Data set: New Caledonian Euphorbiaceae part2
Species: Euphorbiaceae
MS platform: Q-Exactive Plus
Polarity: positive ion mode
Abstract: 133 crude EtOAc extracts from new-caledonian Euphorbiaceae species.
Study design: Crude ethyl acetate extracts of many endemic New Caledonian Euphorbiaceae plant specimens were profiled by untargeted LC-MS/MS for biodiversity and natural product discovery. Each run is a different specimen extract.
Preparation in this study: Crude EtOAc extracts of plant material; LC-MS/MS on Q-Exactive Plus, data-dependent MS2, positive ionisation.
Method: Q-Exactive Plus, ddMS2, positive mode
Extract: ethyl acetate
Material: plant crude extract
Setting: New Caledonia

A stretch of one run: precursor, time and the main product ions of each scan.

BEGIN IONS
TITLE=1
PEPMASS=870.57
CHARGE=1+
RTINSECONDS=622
459.2175 19
460.2241 8
461.2321 4
492.2519 4
519.2385 10
531.2389 8
532.2451 5
533.2545 100
592.2675 35
593.2754 57
END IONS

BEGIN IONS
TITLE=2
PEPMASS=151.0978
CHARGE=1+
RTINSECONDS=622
67.0297 12
68.0501 10
69.0453 9
83.0609 9
109.0764 16
110.0716 46
111.0794 80
124.0871 17
134.0712 11
151.0977 100
END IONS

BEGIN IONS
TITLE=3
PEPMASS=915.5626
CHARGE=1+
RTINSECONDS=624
531.2379 34
535.2329 14
549.2496 100
550.2525 25
577.2443 68
578.2448 15
591.2601 23
608.2620 29
609.2697 64
637.2672 23
END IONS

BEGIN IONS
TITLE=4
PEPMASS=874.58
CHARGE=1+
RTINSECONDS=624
460.2213 19
461.2256 18
533.2545 37
534.2579 100
535.2611 100
536.2641 19
593.2724 40
594.2772 83
595.2814 66
596.2843 17
END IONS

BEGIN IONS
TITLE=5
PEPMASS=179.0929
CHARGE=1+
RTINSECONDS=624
56.0138 63
95.0608 28
97.0400 36
97.0764 11
110.0714 15
136.0870 22
137.0822 100
138.1023 16
162.1023 14
179.0930 25
END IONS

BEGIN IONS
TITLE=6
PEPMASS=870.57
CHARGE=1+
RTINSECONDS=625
459.2173 20
460.2238 9
492.2520 4
519.2383 11
531.2389 9
532.2450 6
533.2544 100
591.2590 5
592.2674 35
593.2753 57
END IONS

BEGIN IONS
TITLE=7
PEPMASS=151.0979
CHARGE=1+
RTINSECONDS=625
67.0297 11
68.0500 10
69.0453 9
83.0608 9
109.0764 15
110.0716 47
111.0794 89
124.0870 18
134.0712 12
151.0976 100
END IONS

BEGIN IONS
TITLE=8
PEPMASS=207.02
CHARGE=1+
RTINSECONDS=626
95.0609 4
112.0871 4
115.9642 100
133.9747 19
137.0821 15
148.0868 3
161.0818 3
165.1131 5
179.0926 3
189.1135 4
END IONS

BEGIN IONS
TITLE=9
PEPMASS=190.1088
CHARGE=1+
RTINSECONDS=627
67.0297 22
80.0500 27
107.0607 50
122.0714 26
148.0868 78
149.0820 100
150.0902 42
163.0977 25
173.0821 22
190.1082 78
END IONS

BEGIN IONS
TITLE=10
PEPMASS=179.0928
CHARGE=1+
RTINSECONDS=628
56.0138 52
95.0608 28
97.0400 33
97.0764 9
110.0716 16
136.0869 25
137.0821 100
138.1024 15
162.1022 12
179.0928 18
END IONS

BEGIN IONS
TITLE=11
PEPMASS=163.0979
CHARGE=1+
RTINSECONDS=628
54.0345 81
72.9376 7
81.0452 60
95.0608 13
113.9639 31
121.0762 7
122.0714 93
123.0789 7
136.0869 52
163.0977 100
END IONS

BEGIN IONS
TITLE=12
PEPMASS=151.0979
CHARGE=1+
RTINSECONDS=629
67.0297 10
68.0501 10
69.0453 10
83.0608 9
109.0764 16
110.0715 48
111.0794 82
124.0870 16
134.0711 11
151.0976 100
END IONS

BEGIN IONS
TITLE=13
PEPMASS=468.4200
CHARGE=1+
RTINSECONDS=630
69.0705 75
81.0704 100
84.0813 69
93.0703 27
95.0859 59
107.0858 27
109.1014 35
121.1012 27
152.1433 24
468.4211 29
END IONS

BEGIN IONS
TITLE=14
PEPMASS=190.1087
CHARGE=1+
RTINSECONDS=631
67.0296 25
80.0499 25
107.0606 52
108.0556 22
122.0716 22
148.0866 82
149.0818 100
150.0900 45
163.0973 27
190.1082 82
END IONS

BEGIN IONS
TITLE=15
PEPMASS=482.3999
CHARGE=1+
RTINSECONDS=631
69.0705 60
81.0704 100
93.0703 33
95.0860 46
107.0859 31
109.1015 27
121.1014 22
124.0759 16
439.8427 15
482.3983 16
END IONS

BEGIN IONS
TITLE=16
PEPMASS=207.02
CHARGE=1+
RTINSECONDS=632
95.0606 4
115.9643 100
116.9728 3
124.0868 3
133.9747 20
137.0822 15
148.0868 4
165.1125 3
179.0930 3
184.0018 3
END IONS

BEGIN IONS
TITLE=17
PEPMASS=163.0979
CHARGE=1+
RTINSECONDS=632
54.0346 74
72.9377 7
81.0452 58
95.0608 12
113.9639 30
121.0635 7
121.0761 8
122.0715 94
136.0869 50
163.0977 100
END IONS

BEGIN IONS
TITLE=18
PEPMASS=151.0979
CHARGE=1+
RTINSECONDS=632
67.0297 12
68.0500 9
69.0453 9
83.0609 9
109.0765 15
110.0716 48
111.0794 87
124.0870 17
134.0712 11
151.0976 100
END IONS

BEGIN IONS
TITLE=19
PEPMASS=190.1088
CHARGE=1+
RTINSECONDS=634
80.0500 26
107.0607 49
108.0562 22
122.0715 23
148.0867 71
149.0818 100
150.0902 54
163.0976 29
173.0818 27
190.1080 84
END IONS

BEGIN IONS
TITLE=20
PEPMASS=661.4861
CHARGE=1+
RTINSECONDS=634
57.0706 1
65.9389 1
65.9420 1
81.0703 1
83.0861 1
95.0856 1
621.9326 1
661.4852 100
END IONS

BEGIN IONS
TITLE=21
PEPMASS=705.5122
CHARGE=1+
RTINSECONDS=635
81.0704 1
93.0706 1
95.0858 1
109.1017 1
167.9542 1
495.2682 1
705.5078 100
END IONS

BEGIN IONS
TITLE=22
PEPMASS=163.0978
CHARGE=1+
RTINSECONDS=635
54.0345 89
72.9377 8
81.0452 67
95.0608 14
113.9639 32
121.0642 7
122.0715 97
123.0790 7
136.0869 54
163.0977 100
END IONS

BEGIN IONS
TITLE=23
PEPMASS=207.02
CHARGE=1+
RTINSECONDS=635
95.0607 3
115.9643 100
133.9747 21
137.0822 12
156.9906 2
161.0822 3
165.1134 3
165.9909 3
184.0009 3
189.1129 2
END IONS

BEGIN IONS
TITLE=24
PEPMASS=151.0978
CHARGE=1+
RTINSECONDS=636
67.0297 11
68.0500 10
69.0453 9
83.0608 10
109.0764 15
110.0715 48
111.0793 89
124.0870 16
134.0712 11
151.0976 100
END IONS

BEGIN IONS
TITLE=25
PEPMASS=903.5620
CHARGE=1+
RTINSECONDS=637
459.2161 27
460.2248 100
461.2301 33
473.2334 23
492.2522 69
505.2211 32
519.2380 62
520.2431 35
533.2563 21
825.5317 39
END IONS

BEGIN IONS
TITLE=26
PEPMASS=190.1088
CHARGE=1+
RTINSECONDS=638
80.0500 25
107.0606 49
108.0556 20
122.0712 26
148.0867 74
149.0819 100
150.0902 49
163.0975 24
173.0821 24
190.1082 85
END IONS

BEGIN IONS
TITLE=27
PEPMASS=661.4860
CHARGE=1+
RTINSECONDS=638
57.0708 1
65.9385 1
65.9417 1
81.0705 1
85.0766 1
101.9233 1
459.5023 1
557.0798 1
661.4849 100
END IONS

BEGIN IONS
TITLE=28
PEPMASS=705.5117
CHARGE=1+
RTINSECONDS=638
63.9275 3
63.9312 10
93.0699 1
156.0640 1
406.7427 1
448.0975 1
495.2623 1
608.7150 1
626.9813 1
705.5073 100
END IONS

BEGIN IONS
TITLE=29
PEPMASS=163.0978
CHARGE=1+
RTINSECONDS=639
54.0346 81
81.0452 59
95.0607 12
113.9639 29
121.0636 7
121.0762 8
122.0715 95
123.0804 7
136.0869 51
163.0977 100
END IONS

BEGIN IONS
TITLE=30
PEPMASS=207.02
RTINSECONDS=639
95.0606 5
115.9643 100
133.9746 18
137.0821 17
148.0867 3
161.0822 4
165.0773 3
165.1132 4
179.0931 3
184.0017 3
END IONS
